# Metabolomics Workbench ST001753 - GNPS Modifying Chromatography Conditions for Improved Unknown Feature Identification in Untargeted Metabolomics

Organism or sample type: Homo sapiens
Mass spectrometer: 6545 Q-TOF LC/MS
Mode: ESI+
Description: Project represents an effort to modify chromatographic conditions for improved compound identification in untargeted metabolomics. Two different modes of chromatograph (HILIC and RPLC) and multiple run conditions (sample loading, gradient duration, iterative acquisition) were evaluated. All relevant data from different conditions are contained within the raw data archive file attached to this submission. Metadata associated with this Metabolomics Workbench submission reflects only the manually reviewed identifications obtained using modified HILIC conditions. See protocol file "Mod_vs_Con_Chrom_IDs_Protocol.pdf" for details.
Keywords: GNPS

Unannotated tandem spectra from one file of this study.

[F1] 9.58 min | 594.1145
above 30% of base peak: 370.058; 414.047
5-30%: 415.051; 371.057; 118.064; 326.065
below 5%: 181.071

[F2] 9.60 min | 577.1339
above 30% of base peak: 397.068; 398.072
5-30%: 218.012; 353.080; 309.087
below 5%: 310.090; 174.020; 354.081; 379.056; 219.012

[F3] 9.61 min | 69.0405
above 30% of base peak: 41.039; 42.035
5-30%: 41.003

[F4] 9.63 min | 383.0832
above 30% of base peak: 295.101; 339.091
5-30%: 383.081; 118.065; 296.107; 340.093

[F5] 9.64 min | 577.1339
above 30% of base peak: 397.068; 398.074; 218.010
5-30%: 219.013; 310.091; 174.021; 340.046; 532.720; 341.052; 293.973; 546.673; 180.057; 354.089; 220.001
below 5%: 403.074; 309.091; 102.001; 546.918

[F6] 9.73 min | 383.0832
above 30% of base peak: 295.102; 339.092; 383.083
5-30%: 118.064; 296.107
below 5%: 355.086; 381.063; 175.111; 202.045

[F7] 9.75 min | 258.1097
above 30% of base peak: 104.107
5-30%: 125.000; 184.072; 86.096; 58.066; 60.082

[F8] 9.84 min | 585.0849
above 30% of base peak: 397.069; 218.011; 398.073
5-30%: 406.026; 326.068; 491.766; 298.144; 309.090
below 5%: 232.982; 483.082; 407.040; 447.247

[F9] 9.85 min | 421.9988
above 30% of base peak: 298.051; 189.994; 343.047
5-30%: 105.034; 118.064; 342.042; 299.051; 234.989
below 5%: 60.045; 292.041; 121.030; 301.151; 203.100

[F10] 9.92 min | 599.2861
above 30% of base peak: 129.101; 599.284
5-30%: 349.187; 510.235; 496.250; 379.189; 395.045; 426.987; 349.832; 84.081; 298.892; 223.103; 511.237; 424.019; 312.021
below 5%: 489.462; 394.045; 459.930

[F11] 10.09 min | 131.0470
above 30% of base peak: 57.934; 57.942; 72.937; 70.957; 85.083; 55.934; 56.942; 67.936
5-30%: 60.044; 87.014; 77.038; 98.062; 86.095; 115.055; 74.938; 104.054; 98.959; 128.060

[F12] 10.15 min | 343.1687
above 30% of base peak: 269.094; 180.046
5-30%: 180.005; 167.066; 181.043; 237.989; 57.069; 230.990; 146.059; 343.167; 163.006; 182.061; 157.107; 210.821; 190.983; 221.069; 206.065; 85.025

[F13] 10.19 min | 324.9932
above 30% of base peak: 204.009; 178.978
5-30%: 162.983; 220.003; 194.977
below 5%: 129.101; 203.986

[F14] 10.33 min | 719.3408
above 30% of base peak: 719.338
5-30%: 556.247; 573.263; 555.257; 403.162; 701.328; 588.880; 532.481; 261.159; 212.096; 444.118; 531.808; 702.309; 260.158; 615.249; 401.197; 536.242; 555.111

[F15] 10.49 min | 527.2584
above 30% of base peak: 527.256; 399.162
5-30%: 252.092
below 5%: 317.110; 470.203; 253.096; 245.085; 406.157; 74.059; 400.155; 89.042; 235.068; 445.211; 127.051; 178.082; 342.105

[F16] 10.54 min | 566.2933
above 30% of base peak: 288.202; 566.291

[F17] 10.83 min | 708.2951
above 30% of base peak: 708.291
5-30%: 564.240; 558.227; 319.138; 540.218; 672.267; 690.277; 463.192; 576.235; 390.158; 687.799; 577.241; 331.138
below 5%: 414.176; 396.167; 484.179; 303.122; 46.065

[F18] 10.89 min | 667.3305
above 30% of base peak: 667.327
5-30%: 613.299; 649.317; 583.285; 631.306; 595.276; 650.324
below 5%: 614.294; 565.287; 212.100; 277.156; 111.041; 596.264; 373.716; 538.225; 413.175; 372.193; 460.226

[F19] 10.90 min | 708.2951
above 30% of base peak: 708.292; 319.139
5-30%: 558.230; 302.113; 540.219; 576.236; 390.158; 475.224; 548.239; 312.094; 138.066; 456.177; 313.123; 159.090; 382.154; 354.147; 664.295; 504.178

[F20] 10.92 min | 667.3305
above 30% of base peak: 667.325; 613.294
5-30%: 649.317; 583.280; 505.267; 233.985; 650.316; 595.280; 536.242; 575.291; 596.272; 213.107; 577.271
below 5%: 414.143; 444.981; 584.272; 448.204; 275.051

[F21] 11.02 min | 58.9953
above 30% of base peak: 58.995; 43.042; 42.034; 43.018
5-30%: 41.039; 56.980
below 5%: 57.223; 45.974; 46.161

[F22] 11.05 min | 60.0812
above 30% of base peak: 44.051
5-30%: 43.030; 45.058; 60.081; 43.018; 42.034

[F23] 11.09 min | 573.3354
above 30% of base peak: 573.334
5-30%: 359.238; 175.119
below 5%: 72.081; 215.100; 104.054; 296.094; 360.236; 472.002; 286.141; 56.050; 271.173; 86.097; 472.500; 55.056; 187.070; 157.109; 442.971

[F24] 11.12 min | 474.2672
above 30% of base peak: 474.266
5-30%: 359.239; 175.118; 227.136; 429.156; 271.177; 195.087
below 5%: 195.149; 352.142; 299.125; 137.079; 112.086; 171.114; 254.084; 383.047; 443.221; 444.174; 156.112

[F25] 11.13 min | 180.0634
above 30% of base peak: 55.042; 109.063
5-30%: 82.053; 151.062; 120.951
below 5%: 137.057; 124.049; 147.982; 180.061

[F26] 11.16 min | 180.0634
above 30% of base peak: 55.042; 109.063
5-30%: 82.053; 108.056; 108.079; 180.061; 111.081; 151.061
below 5%: 94.041; 54.034

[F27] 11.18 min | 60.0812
above 30% of base peak: 44.050
5-30%: 43.019; 45.057; 42.035; 60.081

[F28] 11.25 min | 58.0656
above 30% of base peak: 43.042; 42.035; 58.066
5-30%: 41.038

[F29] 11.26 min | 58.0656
above 30% of base peak: 43.042; 42.034
5-30%: 41.039; 58.066; 56.049

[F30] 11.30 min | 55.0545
above 30% of base peak: 54.034; 53.939; 54.937; 54.946
5-30%: 55.234

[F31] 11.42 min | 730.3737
above 30% of base peak: 730.371
5-30%: 401.213; 112.087
below 5%: 384.188; 712.135; 160.106; 448.117; 287.096; 598.145; 651.300; 157.107; 175.118; 601.103; 632.221; 348.314; 431.222; 658.320; 265.114

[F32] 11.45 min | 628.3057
above 30% of base peak: 628.303; 289.161
below 5%: 404.189; 272.136; 175.116; 473.779; 46.066; 226.127; 197.130; 386.168; 129.112

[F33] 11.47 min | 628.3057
above 30% of base peak: 628.303; 289.160
below 5%: 272.137; 86.095; 157.105; 404.186; 325.052; 175.117; 255.102; 287.098; 130.044

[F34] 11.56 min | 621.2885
above 30% of base peak: 393.175
5-30%: 233.126; 261.124; 136.074; 621.288; 70.066
below 5%: 296.120; 394.179

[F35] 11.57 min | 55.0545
above 30% of base peak: 53.940; 54.938; 54.946; 55.030
below 5%: 54.976

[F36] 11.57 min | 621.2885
above 30% of base peak: 393.174
5-30%: 261.121; 233.128; 394.174; 621.290; 296.122; 522.211; 465.061; 234.124; 376.146; 579.296
below 5%: 229.119; 70.065

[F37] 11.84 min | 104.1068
above 30% of base peak: 60.082; 62.983; 71.953
5-30%: 55.935; 104.106; 45.035; 61.011; 51.024; 78.043; 43.984
below 5%: 59.073

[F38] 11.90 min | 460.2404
above 30% of base peak: 201.122; 229.118; 232.127; 72.081
5-30%: 133.062; 173.126; 230.120; 328.184; 86.098; 156.097; 147.075; 403.691; 215.101; 233.125; 201.871; 104.109; 429.871; 329.105

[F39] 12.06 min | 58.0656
above 30% of base peak: 42.034; 43.043; 58.062
5-30%: 41.038

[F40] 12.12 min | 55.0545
above 30% of base peak: 53.939
5-30%: 54.937
below 5%: 53.973

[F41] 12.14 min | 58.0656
above 30% of base peak: 42.034
5-30%: 41.039; 43.042; 58.065
below 5%: 45.267

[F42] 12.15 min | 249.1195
above 30% of base peak: 184.076; 105.070; 249.120; 131.029; 190.041; 231.021; 130.087; 161.987; 60.079; 117.067; 186.091; 172.989; 98.974; 70.066; 241.129; 125.115
5-30%: 160.971; 98.987

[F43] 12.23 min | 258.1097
above 30% of base peak: 104.107
5-30%: 125.000; 86.097; 85.029; 184.072

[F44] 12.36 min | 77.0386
above 30% of base peak: 46.987; 59.998

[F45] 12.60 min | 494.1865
above 30% of base peak: 494.181; 395.116
5-30%: 404.030; 178.034; 279.093; 132.042; 378.100; 439.508; 476.755; 262.074; 396.910; 177.075; 95.084; 359.837; 94.922; 200.136; 70.066; 369.019

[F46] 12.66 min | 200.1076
above 30% of base peak: 105.069
5-30%: 170.057; 168.865; 99.043; 67.935; 57.072; 125.870; 185.081; 144.077; 98.058; 183.074; 200.104
below 5%: 172.085; 81.035; 95.956; 86.031; 184.074

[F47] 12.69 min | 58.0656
above 30% of base peak: 42.034; 58.066
5-30%: 43.039; 56.049

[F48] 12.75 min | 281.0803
above 30% of base peak: 84.960; 235.075
5-30%: 281.079; 85.029

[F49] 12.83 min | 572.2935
above 30% of base peak: 572.291
5-30%: 555.264; 324.900
below 5%: 458.253; 510.337; 517.200; 419.163; 418.173; 187.070; 256.141; 152.077; 496.187; 493.216; 412.241; 258.103; 325.224; 508.057; 280.085

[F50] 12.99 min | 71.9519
above 30% of base peak: 57.058; 44.050; 56.050; 42.034; 55.054
5-30%: 71.951; 53.039
below 5%: 55.934

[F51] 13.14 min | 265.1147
above 30% of base peak: 151.070; 72.102; 123.074; 177.990; 120.103; 248.112; 84.064; 130.070; 152.055
5-30%: 136.097; 246.198; 217.960; 84.102; 187.003; 124.061; 220.119; 97.016; 95.105

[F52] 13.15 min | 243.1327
above 30% of base peak: 130.072; 84.065
5-30%: 69.089; 129.088; 41.056; 147.101; 84.101; 114.114; 70.084
below 5%: 83.080; 101.092; 102.074

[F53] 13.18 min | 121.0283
above 30% of base peak: 65.058
5-30%: 94.061; 93.054; 67.048

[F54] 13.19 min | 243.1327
above 30% of base peak: 130.072; 84.065; 69.090
5-30%: 83.080; 129.088; 114.112; 41.054
below 5%: 97.086; 71.105

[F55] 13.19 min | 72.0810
above 30% of base peak: 42.051; 57.076; 55.072; 56.067; 44.066
5-30%: 55.953; 55.976
below 5%: 53.058

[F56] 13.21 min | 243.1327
above 30% of base peak: 130.072; 84.065; 69.089
5-30%: 83.081; 147.099; 114.114; 129.088; 101.092
below 5%: 41.055

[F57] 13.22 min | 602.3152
above 30% of base peak: 584.317; 173.114; 361.192; 343.217; 242.171; 469.256; 430.247; 116.092; 214.177; 412.238; 452.232; 260.148; 487.269
5-30%: 326.191; 362.192; 470.240; 377.203; 585.317

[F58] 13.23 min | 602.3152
above 30% of base peak: 584.317; 173.116; 361.192; 487.269; 242.172; 452.233; 343.218; 430.248; 260.146; 395.214
5-30%: 326.194; 214.179; 470.242; 585.304; 325.208; 197.151; 116.092; 101.092

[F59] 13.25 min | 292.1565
above 30% of base peak: 89.063
5-30%: 85.049; 132.088; 160.084; 130.108
below 5%: 177.987

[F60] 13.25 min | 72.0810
above 30% of base peak: 57.076; 55.072; 56.068; 44.066
5-30%: 42.051; 55.975; 55.952
